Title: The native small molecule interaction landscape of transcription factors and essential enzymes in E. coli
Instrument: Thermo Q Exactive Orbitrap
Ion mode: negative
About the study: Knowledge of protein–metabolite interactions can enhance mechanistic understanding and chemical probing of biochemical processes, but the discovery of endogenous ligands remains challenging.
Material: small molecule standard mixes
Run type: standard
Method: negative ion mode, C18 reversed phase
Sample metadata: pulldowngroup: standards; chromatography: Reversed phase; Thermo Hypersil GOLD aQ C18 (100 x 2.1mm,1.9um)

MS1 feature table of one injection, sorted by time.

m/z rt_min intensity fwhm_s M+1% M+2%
316.155 4.12 2.3e5 4 32 -
253.050 4.13 3.8e5 7 - -
378.899 4.13 1.3e5 131 - -
394.876 4.15 2.8e5 154 - -
348.924 4.17 4.8e5 152 19 30
363.906 4.17 1.2e5 180 - -
265.123 4.20 1.3e5 7 - -
339.199 4.21 3.5e6 12 19 5
321.113 4.21 3.3e5 6 26 -
479.107 4.26 2.2e5 14 - -
277.021 4.26 2.1e5 12 - -
232.993 4.26 1.3e5 10 - -
379.143 4.29 4.7e5 13 22 -
379.107 4.29 2.8e5 14 23 -
495.085 4.29 2.8e5 12 - -
277.265 4.29 2.3e5 10 - -
441.106 4.29 1.7e5 11 - -
350.934 4.29 1.7e5 14 - -
506.106 4.29 1.6e5 9 - -
625.268 4.29 1.6e5 8 - -
365.127 4.29 1.5e5 14 - -
333.101 4.29 1.2e5 14 - -
407.102 4.31 4.0e6 11 20 3
393.122 4.31 2.0e6 11 21 4
521.082 4.31 9.0e5 11 33 43
491.125 4.31 7.1e5 10 46 37
509.064 4.31 6.2e5 12 23 -
259.086 4.31 4.4e5 11 13 -
377.145 4.31 3.5e5 12 26 -
248.971 4.31 2.3e5 10 - -
651.040 4.31 1.5e5 9 43 36
417.210 4.31 1.4e5 12 - -
255.113 4.31 1.2e5 30 - -
277.144 4.33 6.6e7 11 18 2
391.124 4.33 1.8e6 11 26 -
537.059 4.33 1.0e6 11 22 -
233.154 4.33 6.3e5 12 21 -
653.301 4.33 5.2e5 9 38 12
507.102 4.33 3.6e5 11 30 22
345.131 4.33 3.3e5 12 - -
243.108 4.33 3.0e5 11 - -
364.133 4.33 2.8e5 4 - -
557.189 4.33 2.7e5 4 45 -
213.605 4.33 2.7e5 11 - -
623.045 4.33 2.3e5 10 31 30
639.248 4.33 2.2e5 9 36 -
225.032 4.33 2.0e5 5 - -
245.106 4.33 1.6e5 11 - -
749.133 4.33 1.6e5 4 - -
667.018 4.33 1.3e5 10 - -
571.064 4.33 1.2e5 10 - -
489.217 4.34 4.4e7 5 26 3
573.169 4.34 1.2e6 5 27 -
255.196 4.34 1.2e6 7 16 -
619.175 4.34 9.9e5 5 32 -
603.197 4.34 6.0e5 5 47 -
493.087 4.34 4.2e5 13 40 -
505.104 4.34 3.6e5 9 - -
477.110 4.34 2.8e5 11 47 -
733.155 4.34 1.9e5 4 - -
313.238 4.34 1.7e5 17 - -
703.127 4.34 1.6e5 4 - -
241.180 4.34 1.4e5 21 - -
805.315 4.34 1.4e5 4 - -
609.066 4.34 1.4e5 10 - -
475.089 4.34 1.3e5 10 - -
623.270 4.34 1.2e5 10 - -
373.184 4.36 1.7e7 5 23 4
307.077 4.36 3.0e5 6 - -
321.210 4.36 2.4e5 10 - -
341.233 4.36 2.3e5 8 - -
487.164 4.36 1.8e5 4 - -
587.165 4.36 1.8e5 5 - -
210.070 4.36 1.4e5 4 - -
397.107 4.37 2.3e5 6 - -
343.227 4.39 7.2e6 4 23 -
389.233 4.39 3.2e6 4 23 -
299.201 4.39 1.1e6 4 21 -
403.194 4.39 4.4e5 5 27 -
379.204 4.39 3.7e5 4 - -
315.232 4.39 2.8e5 5 - -
457.208 4.39 2.7e5 5 - -
557.209 4.39 1.6e5 5 - -
325.217 4.39 1.3e5 4 - -
335.081 4.40 2.2e6 6 15 -
157.122 4.40 2.0e6 6 10 42
319.104 4.40 8.8e5 6 25 103
205.123 4.40 7.4e5 6 15 -
465.039 4.40 6.1e5 6 17 -
437.044 4.40 4.5e5 6 14 -
449.061 4.40 4.0e5 6 31 37
289.087 4.40 3.7e5 5 - -
287.081 4.40 3.6e5 6 - -
307.086 4.40 3.3e5 6 - -
291.109 4.40 2.5e5 6 - -
208.097 4.40 2.1e5 5 - -
421.066 4.40 2.0e5 7 - -
409.048 4.40 1.9e5 5 - -
423.064 4.40 1.6e5 5 - -
307.123 4.40 1.5e5 6 - -
435.081 4.40 1.4e5 6 - -
273.102 4.40 1.4e5 5 - -
305.124 4.40 1.4e5 7 - -
419.104 4.40 1.3e5 6 - -
417.039 4.40 1.3e5 6 - -
551.024 4.42 1.3e5 5 - -
425.103 4.43 1.6e5 13 - -
267.139 4.45 3.3e5 5 - -
243.196 4.48 1.3e5 11 - -
297.134 4.50 2.4e5 12 - -
311.222 4.53 1.3e5 25 - -
560.833 4.54 1.6e5 122 - -
233.154 4.58 5.0e5 5 19 -
446.856 4.58 2.8e5 122 - -
325.238 4.58 2.1e5 8 - -
473.282 4.59 1.9e5 18 32 -
326.901 4.59 1.7e5 182 - -
430.878 4.61 1.9e5 145 38 -
257.175 4.62 5.3e5 6 15 -
216.968 4.66 1.7e5 147 - -
240.102 4.67 4.7e6 10 18 1
196.112 4.67 2.8e6 10 16 -
370.060 4.67 3.5e5 10 20 -
354.083 4.67 1.3e5 10 - -
301.097 4.69 2.4e5 6 - -
270.113 4.69 2.2e5 7 22 -
342.065 4.69 1.6e5 10 - -
171.138 4.70 1.7e6 6 9 -
279.123 4.72 7.1e5 10 17 -
501.134 4.72 2.3e5 9 39 -
296.944 4.72 2.0e5 273 - -
250.063 4.72 1.7e5 7 - -
311.150 4.72 1.4e5 8 - -
592.810 4.72 1.4e5 54 - -
480.844 4.72 1.3e5 76 - -
246.961 4.74 9.4e5 221 - -
362.904 4.74 7.2e5 190 - -
364.901 4.74 3.2e5 167 - -
378.882 4.75 6.9e5 172 - -
346.927 4.75 4.7e5 264 - -
380.896 4.75 1.5e5 117 - -
269.212 4.84 3.6e5 19 18 -
297.243 4.91 1.2e6 7 18 -
383.280 4.91 1.5e5 10 - -
347.928 4.91 1.4e5 197 - -
271.228 4.92 2.5e5 12 - -
250.144 4.94 3.7e5 5 - -
381.113 4.96 1.3e5 5 - -
524.833 4.97 1.3e5 88 - -
205.159 5.00 1.7e5 6 - -
185.154 5.02 7.5e5 7 12 -
311.140 5.02 2.4e5 11 - -
308.891 5.02 1.8e5 193 - -
260.941 5.03 2.2e6 190 - -
406.876 5.03 1.6e6 153 - -
474.851 5.03 9.6e5 156 - -
310.924 5.03 6.2e5 164 20 -
438.848 5.03 6.1e5 131 - -
506.822 5.03 2.2e5 112 - -
332.947 5.03 1.8e5 163 - -
520.838 5.03 1.6e5 189 - -
247.962 5.03 1.4e5 203 - -
522.800 5.03 1.2e5 72 - -
311.259 5.11 2.4e5 7 - -
312.921 5.11 1.3e5 162 - -
283.227 5.11 1.3e5 14 - -
367.285 5.14 2.0e5 7 - -
576.811 5.14 1.7e5 107 - -
394.892 5.14 1.3e5 120 - -
518.841 5.14 1.3e5 96 - -
593.160 5.17 2.4e5 12 41 -
424.869 5.21 3.3e5 157 - -
294.946 5.24 2.6e5 211 - -
554.825 5.24 1.3e5 130 - -
390.899 5.25 2.0e6 154 - -
422.871 5.25 7.0e5 134 - -
620.806 5.25 2.6e5 114 - -
219.175 5.28 5.6e5 8 18 -
199.169 5.33 4.4e6 7 14 -
307.264 5.33 1.2e6 5 20 -
329.128 5.33 4.8e5 7 15 -
292.913 5.33 3.7e5 203 - -
313.150 5.33 2.2e5 6 - -
459.085 5.33 2.0e5 7 - -
443.108 5.33 1.7e5 6 - -
423.872 5.33 1.6e5 136 - -
315.148 5.33 1.3e5 6 - -
490.829 5.35 3.9e5 143 - -
508.856 5.38 1.6e5 120 - -
419.243 5.39 4.5e5 5 29 -
354.896 5.39 2.7e5 132 - -
223.028 5.39 2.1e5 5 - -
636.781 5.41 2.9e5 122 - -
299.259 5.43 5.7e5 8 18 -
245.190 5.44 2.1e5 5 - -
425.327 5.44 1.5e5 13 - -
548.851 5.47 1.8e6 85 21 -
520.856 5.47 1.1e6 133 20 -
564.829 5.47 1.1e6 76 - -
391.901 5.47 3.7e5 142 - -
435.874 5.47 3.6e5 126 - -
678.810 5.47 3.5e5 87 - -
650.816 5.47 3.1e5 96 - -
438.864 5.47 3.0e5 116 - -
808.768 5.47 3.0e5 4 - -
694.787 5.47 2.5e5 66 - -
824.745 5.47 2.2e5 4 - -
568.805 5.47 2.0e5 119 - -
792.791 5.47 1.8e5 6 - -
666.793 5.47 1.7e5 88 - -
321.904 5.47 1.7e5 103 - -
339.290 5.50 1.0e6 7 22 -
536.851 5.53 1.3e5 109 - -
536.834 5.55 5.8e5 121 - -
219.175 5.55 2.4e5 8 - -
407.880 5.58 1.3e5 113 - -
474.864 5.63 1.4e5 169 - -
213.185 5.64 1.3e6 7 15 -
688.776 5.64 1.2e5 100 - -
475.852 5.68 1.9e5 126 - -
552.828 5.69 3.2e5 121 - -
409.332 5.69 1.9e5 10 - -
299.201 5.71 6.6e5 5 22 -
353.306 5.71 2.8e5 7 - -
245.964 5.72 3.9e5 166 - -
476.849 5.72 1.5e5 180 - -
447.844 5.72 1.3e5 46 - -
339.919 5.74 1.6e5 137 - -
622.801 5.75 2.0e5 125 31 -
377.921 5.75 1.6e5 168 - -
538.849 5.75 1.6e5 122 - -
606.826 5.77 1.6e5 132 - -
406.893 5.78 3.7e5 152 - -
261.942 5.78 2.8e5 169 - -
439.855 5.78 1.2e5 83 - -
338.918 5.80 8.3e5 157 - -
634.838 5.80 2.3e5 107 - -
330.949 5.80 1.2e5 262 - -
604.827 5.80 1.2e5 141 - -
335.186 5.85 2.1e5 7 - -
407.894 5.85 1.4e5 133 - -
244.963 5.88 1.6e6 182 - -
718.787 5.89 1.6e5 127 - -
387.275 5.89 1.3e5 50 - -
227.201 5.94 7.8e6 6 15 1
357.159 5.94 5.9e5 6 18 -
341.181 5.94 2.8e5 6 - -
487.117 5.94 2.4e5 6 - -
471.139 5.94 1.6e5 7 - -
343.179 5.94 1.5e5 6 - -
467.373 5.94 1.5e5 16 - -
455.352 5.95 1.4e6 5 28 -
522.854 5.95 2.2e5 108 - -
340.916 6.00 2.5e5 191 - -
421.895 6.03 1.3e5 136 - -
381.337 6.06 9.7e5 9 26 -
455.374 6.09 1.3e5 14 - -
253.217 6.11 9.0e5 9 18 -
443.897 6.11 1.7e5 300 - -
358.944 6.11 1.4e5 167 - -
498.868 6.11 1.3e5 142 - -
290.940 6.12 2.2e5 17 - -
301.217 6.14 5.3e5 7 25 -
375.275 6.14 1.7e5 5 - -
451.379 6.17 1.8e5 11 39 -
778.812 6.17 1.3e5 30 - -
426.919 6.20 1.9e5 168 - -
490.859 6.20 1.5e5 76 - -
371.175 6.22 2.4e5 8 - -
241.217 6.23 4.0e6 8 16 -
395.352 6.23 2.6e5 10 - -
680.808 6.23 1.3e5 91 - -
355.197 6.23 1.3e5 6 - -
501.133 6.23 1.2e5 18 - -
279.232 6.26 7.0e5 8 23 -
490.898 6.31 1.3e5 202 - -
290.940 6.37 2.3e5 30 - -
267.233 6.39 2.6e5 10 - -
509.420 6.40 1.8e5 16 - -
497.293 6.42 1.5e5 4 - -
219.175 6.43 1.8e5 6 - -
341.269 6.45 1.6e5 10 - -
585.155 6.48 2.5e5 6 - -
583.135 6.48 2.1e5 7 - -
457.195 6.48 1.3e5 8 - -
255.232 6.49 1.5e8 6 17 1
385.190 6.49 7.9e6 6 22 2
369.212 6.49 4.3e6 6 31 55
515.148 6.49 2.9e6 6 22 4
499.170 6.49 2.6e6 6 33 27
483.193 6.49 1.3e6 6 42 86
469.213 6.49 1.1e6 6 41 36
629.128 6.49 8.6e5 6 37 30
487.153 6.49 8.2e5 6 22 -
323.220 6.49 5.7e5 6 22 -
355.233 6.49 5.4e5 6 23 47
645.106 6.49 5.4e5 8 35 22
595.424 6.49 4.6e5 5 39 -
613.150 6.49 4.4e5 6 50 84
270.110 6.49 4.3e5 6 - -
341.218 6.49 4.3e5 6 - -
357.195 6.49 3.9e5 6 - -
453.177 6.49 3.9e5 6 31 -
471.175 6.49 3.4e5 6 38 50
579.446 6.49 3.0e5 5 - -
437.200 6.49 2.7e5 7 - -
601.133 6.49 2.6e5 8 42 47
455.198 6.49 2.4e5 8 - -
725.382 6.49 2.1e5 6 - -
423.233 6.49 2.1e5 6 - -
709.404 6.49 2.0e5 5 - -
433.210 6.49 1.9e5 9 - -
587.154 6.49 1.9e5 7 - -
715.113 6.49 1.8e5 5 - -
459.158 6.49 1.6e5 6 - -
549.153 6.49 1.5e5 7 - -
419.194 6.49 1.4e5 9 - -
456.199 6.49 1.4e5 6 - -
731.093 6.49 1.3e5 6 - -
745.106 6.49 1.3e5 6 - -
775.062 6.49 1.2e5 6 - -
389.183 6.51 2.1e5 9 - -
563.168 6.51 2.0e5 7 41 -
617.109 6.51 2.0e5 6 - -
487.188 6.51 1.7e5 6 - -
567.157 6.51 1.7e5 6 - -
759.085 6.51 1.6e5 8 - -
519.141 6.51 1.3e5 5 - -
585.527 6.51 1.2e5 6 - -
297.279 6.52 5.0e5 12 20 -
255.124 6.52 4.6e5 8 - -
661.525 6.52 1.5e5 7 - -
743.109 6.52 1.3e5 6 - -
423.384 6.54 1.2e6 10 30 -
497.421 6.54 1.5e5 14 - -
407.265 6.60 2.1e5 65 - -
403.306 6.63 3.7e5 6 - -
493.426 6.63 2.0e5 9 - -
513.169 6.63 1.5e5 8 - -
349.235 6.63 1.3e5 7 - -
281.248 6.65 3.0e7 8 20 2
411.206 6.65 1.3e6 8 24 -
395.228 6.65 8.2e5 8 30 59
541.163 6.65 4.9e5 8 18 -
525.186 6.65 4.7e5 7 35 25
509.208 6.65 2.2e5 7 45 86
495.229 6.65 1.7e5 7 - -
655.144 6.65 1.6e5 7 - -
205.597 6.65 1.3e5 6 - -
453.270 6.66 2.6e5 67 - -
459.326 6.69 4.8e5 7 40 -
467.286 6.69 4.2e5 49 - -
437.399 6.71 2.9e5 11 36 -
399.206 6.74 1.4e5 18 - -
269.248 6.76 2.5e6 13 17 -
229.025 6.77 1.4e5 134 - -
558.250 6.80 1.2e5 50 - -
421.280 6.82 3.3e5 66 - -
551.467 6.83 1.8e5 15 - -
452.293 6.85 4.7e5 70 - -
325.311 6.86 4.4e5 14 25 -
468.288 6.86 1.3e5 56 - -
519.265 6.88 1.2e5 62 - -
376.296 6.91 2.5e5 44 - -
295.263 6.91 2.2e5 8 - -
330.291 6.93 3.6e5 48 - -
369.300 6.93 2.1e5 14 - -
539.467 6.94 1.8e5 15 - -
435.296 6.97 1.9e5 84 - -
443.268 6.97 1.7e5 48 - -
465.430 6.99 1.1e6 12 34 -
689.556 6.99 2.5e5 9 55 -
283.264 7.00 1.1e8 8 20 2
413.221 7.00 3.7e6 8 23 4
397.244 7.00 2.7e6 8 32 50
527.201 7.00 1.2e6 8 37 33
543.179 7.00 1.2e6 8 22 -
375.293 7.00 1.1e6 46 - -
511.224 7.00 7.1e5 8 41 81
497.245 7.00 6.1e5 8 - -
351.251 7.00 4.9e5 8 21 -
201.889 7.00 4.9e5 8 - -
515.184 7.00 3.9e5 8 29 -
498.247 7.00 3.8e5 6 - -
383.265 7.00 3.4e5 7 - -
657.159 7.00 3.3e5 8 50 35
703.572 7.00 2.7e5 9 50 -
481.208 7.00 2.6e5 8 - -
369.249 7.00 2.6e5 8 - -
499.242 7.00 2.6e5 7 36 -
557.248 7.00 2.2e5 45 - -
641.181 7.00 2.2e5 7 56 104
385.226 7.00 2.2e5 8 - -
673.137 7.00 2.1e5 8 - -
497.278 7.00 2.0e5 93 - -
385.262 7.00 1.8e5 7 - -
651.487 7.00 1.7e5 4 - -
461.241 7.00 1.7e5 11 - -
613.559 7.00 1.4e5 6 - -
371.246 7.00 1.3e5 4 - -
